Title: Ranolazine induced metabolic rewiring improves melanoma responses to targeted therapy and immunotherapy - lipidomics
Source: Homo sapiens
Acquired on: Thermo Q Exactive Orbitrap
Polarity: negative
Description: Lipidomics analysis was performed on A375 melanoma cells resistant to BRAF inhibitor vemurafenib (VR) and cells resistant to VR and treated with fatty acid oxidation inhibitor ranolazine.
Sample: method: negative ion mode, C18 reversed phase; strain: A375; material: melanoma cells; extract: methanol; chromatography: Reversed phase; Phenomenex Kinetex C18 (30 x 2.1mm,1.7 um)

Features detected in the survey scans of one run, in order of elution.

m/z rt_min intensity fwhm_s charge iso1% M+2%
132.922 1.58 6.1e3 4 - - -
232.975 1.59 5.1e4 2 - - -
241.056 1.59 7.8e3 4 - - -
599.380 1.59 7.7e3 7 - - -
387.239 1.59 7.4e3 3 - - -
182.921 1.59 7.1e3 6 - - -
166.050 1.59 6.9e3 3 - - -
242.184 1.60 2.1e4 40 - - -
237.978 1.60 1.1e4 8 - - -
311.187 1.60 8.6e3 30 - - -
534.985 1.60 1.5e4 2 - - -
506.990 1.60 1.5e4 3 - - -
265.181 1.60 9.8e3 24 - - -
369.925 1.60 9.2e3 3 - - -
593.123 1.60 8.0e3 4 - - -
525.250 1.61 5.7e4 12 1 37 -
537.666 1.61 4.2e4 2 2 43 -
442.994 1.61 1.8e4 2 - - -
392.977 1.61 1.2e4 3 - - -
187.061 1.61 1.1e4 19 - - -
455.265 1.61 8.0e3 2 - - -
221.154 1.62 1.0e4 4 - - -
238.975 1.62 9.5e3 4 - - -
246.895 1.62 9.5e3 4 - - -
345.192 1.62 8.0e3 7 - - -
176.949 1.62 6.5e3 4 - - -
525.666 1.62 1.1e5 4 2 53 -
401.302 1.62 5.9e4 16 1 25 -
390.295 1.62 2.7e4 35 - - -
216.998 1.62 1.1e4 5 - - -
147.019 1.62 6.6e3 4 - - -
307.078 1.63 1.4e4 12 - - -
198.864 1.63 6.1e3 4 - - -
355.213 1.64 7.2e3 4 - - -
513.665 1.64 6.3e4 5 2 49 -
255.247 1.64 1.8e4 18 - - -
431.192 1.64 8.7e3 9 - - -
267.124 1.64 8.6e3 16 - - -
415.307 1.64 8.6e3 11 - - -
339.181 1.64 7.5e3 8 - - -
346.056 1.64 7.1e3 4 - - -
404.151 1.65 1.4e4 11 - - -
531.282 1.65 9.1e3 4 - - -
281.176 1.65 7.9e3 3 - - -
521.182 1.66 3.1e4 4 - - -
142.050 1.66 7.9e3 3 - - -
307.158 1.66 8.4e3 3 - - -
719.344 1.67 1.5e4 7 - - -
237.974 1.67 1.3e4 17 - - -
471.260 1.67 1.1e4 36 - - -
443.265 1.67 1.1e4 25 - - -
517.302 1.67 9.6e3 24 - - -
431.302 1.67 9.1e3 6 - - -
309.207 1.68 2.0e4 38 - - -
309.154 1.68 1.4e4 10 - - -
312.227 1.68 1.4e4 29 - - -
180.923 1.68 1.2e4 51 - - -
299.114 1.68 1.1e4 13 - - -
317.124 1.68 1.1e4 3 - - -
235.134 1.68 1.1e4 43 - - -
397.260 1.68 1.0e4 16 - - -
501.271 1.68 9.6e3 10 - - -
166.050 1.68 9.3e3 5 - - -
517.266 1.68 8.5e3 8 - - -
492.058 1.69 1.0e5 3 1 28 -
538.673 1.69 8.8e4 3 2 41 -
194.082 1.69 5.6e4 15 - - -
381.047 1.69 5.4e4 3 1 24 31
573.043 1.69 3.6e4 3 - - -
256.200 1.69 3.5e4 24 - - -
646.055 1.69 3.3e4 3 - - -
507.666 1.69 2.4e4 3 2 56 -
617.274 1.69 1.7e4 5 - - -
350.126 1.69 1.7e4 7 - - -
666.026 1.69 1.5e4 3 - - -
457.281 1.69 1.3e4 36 - - -
141.054 1.69 1.2e4 8 - - -
664.028 1.69 1.1e4 3 - - -
289.087 1.69 1.1e4 11 - - -
399.203 1.69 1.0e4 21 - - -
373.223 1.69 1.0e4 24 - - -
606.002 1.70 6.3e4 3 1 34 39
572.098 1.70 3.7e4 2 - - -
510.047 1.70 3.2e4 3 - - -
570.069 1.70 3.0e4 3 - - -
587.990 1.70 2.4e4 3 - - -
586.043 1.70 2.2e4 2 - - -
623.967 1.70 1.7e4 3 - - -
459.224 1.70 1.3e4 43 - - -
665.027 1.70 1.2e4 2 - - -
512.045 1.70 1.1e4 3 - - -
417.250 1.70 1.1e4 22 - - -
361.224 1.70 1.0e4 8 - - -
399.312 1.70 9.1e3 9 - - -
337.238 1.70 9.4e3 15 - - -
243.196 1.71 2.4e4 43 - - -
389.255 1.71 1.5e4 17 - - -
141.054 1.71 1.4e4 4 - - -
151.075 1.71 1.2e4 57 - - -
417.192 1.71 1.1e4 3 - - -
441.286 1.71 9.3e3 17 - - -
152.034 1.71 8.9e3 5 - - -
197.093 1.71 8.5e3 8 - - -
391.198 1.71 8.2e3 6 - - -
457.245 1.72 1.1e4 35 - - -
287.187 1.72 1.1e4 7 - - -
181.098 1.72 1.1e4 10 - - -
148.076 1.72 1.0e4 9 - - -
267.124 1.72 9.1e3 4 - - -
526.673 1.72 4.1e4 4 2 56 -
343.249 1.72 1.6e4 21 - - -
216.998 1.72 1.1e4 5 - - -
369.301 1.72 9.6e3 2 - - -
283.166 1.72 8.8e3 3 - - -
195.113 1.72 7.8e3 3 - - -
281.176 1.74 8.3e3 2 - - -
259.952 1.75 8.1e3 4 - - -
170.081 1.76 9.8e3 4 - - -
355.213 1.76 8.2e3 2 - - -
367.046 1.76 1.4e4 3 - - -
429.249 1.76 1.2e4 16 - - -
232.061 1.76 8.4e3 8 - - -
315.254 1.77 5.4e4 16 1 22 -
277.185 1.77 1.6e4 12 - - -
311.296 1.77 1.1e4 16 - - -
461.276 1.77 1.1e4 5 - - -
211.929 1.77 1.0e4 15 - - -
231.124 1.77 9.0e3 3 - - -
165.055 1.77 7.7e3 5 - - -
587.991 1.77 7.7e3 3 - - -
502.082 1.78 4.9e4 3 - - -
405.286 1.78 4.7e4 18 - - -
504.078 1.78 1.8e4 3 - - -
307.192 1.78 1.3e4 4 - - -
443.265 1.78 1.2e4 7 - - -
489.250 1.78 1.2e4 11 - - -
251.165 1.78 8.1e3 4 - - -
197.154 1.79 3.2e4 104 - - -
323.169 1.79 2.0e4 8 - - -
141.054 1.79 1.2e4 2 - - -
163.076 1.79 1.0e4 4 - - -
283.248 1.79 1.0e4 70 - - -
255.215 1.79 7.8e3 5 - - -
399.275 1.79 2.0e4 19 - - -
1030.354 1.79 1.1e4 2 - - -
519.281 1.79 1.0e4 5 - - -
174.860 1.79 9.9e3 9 - - -
503.286 1.79 9.4e3 10 - - -
228.168 1.79 8.9e3 5 - - -
526.167 1.79 8.4e3 3 - - -
182.921 1.79 8.3e3 3 - - -
279.164 1.80 8.0e4 6 1 16 -
539.681 1.80 3.0e4 3 2 39 -
355.249 1.80 2.4e4 22 - - -
406.289 1.80 1.4e4 12 - - -
501.135 1.80 1.1e4 2 - - -
286.211 1.80 1.1e4 12 - - -
501.307 1.80 1.0e4 8 - - -
361.243 1.80 9.4e3 4 - - -
343.176 1.81 1.4e4 31 - - -
299.044 1.81 1.3e4 6 - - -
313.079 1.82 1.2e5 3 - - -
297.047 1.82 6.9e4 5 - - -
314.078 1.82 2.2e4 4 - - -
315.075 1.82 1.7e4 5 - - -
141.054 1.82 1.2e4 5 - - -
489.271 1.83 1.1e4 28 - - -
303.233 1.83 9.9e3 10 - - -
405.213 1.83 9.0e3 9 - - -
396.146 1.83 2.2e4 3 - - -
183.011 1.83 9.0e3 2 - - -
595.290 1.84 1.4e4 6 - - -
162.059 1.84 1.1e4 3 - - -
393.172 1.84 2.1e4 3 - - -
374.140 1.84 1.4e4 6 - - -
299.027 1.84 9.2e3 3 - - -
397.227 1.85 1.2e5 5 1 20 -
293.213 1.85 2.9e4 14 - - -
219.977 1.85 1.5e4 51 - - -
501.271 1.85 1.1e4 13 - - -
317.124 1.85 1.0e4 8 - - -
233.155 1.86 8.2e4 4 1 19 -
346.260 1.86 2.5e4 9 - - -
527.681 1.86 1.5e4 3 - - -
291.200 1.86 1.5e4 8 - - -
357.265 1.86 1.2e4 23 - - -
508.673 1.86 1.2e4 4 - - -
281.140 1.86 1.2e4 28 - - -
373.223 1.86 9.4e3 12 - - -
132.899 1.86 8.0e3 3 - - -
441.253 1.86 7.3e4 4 1 20 -
485.279 1.86 4.8e4 3 - - -
573.331 1.86 1.7e4 3 - - -
209.154 1.86 1.1e4 22 - - -
441.286 1.86 1.0e4 8 - - -
383.208 1.86 9.1e3 6 - - -
139.039 1.86 9.0e3 8 - - -
230.977 1.86 8.8e3 8 - - -
305.161 1.86 8.4e3 5 - - -
529.305 1.87 2.5e4 4 - - -
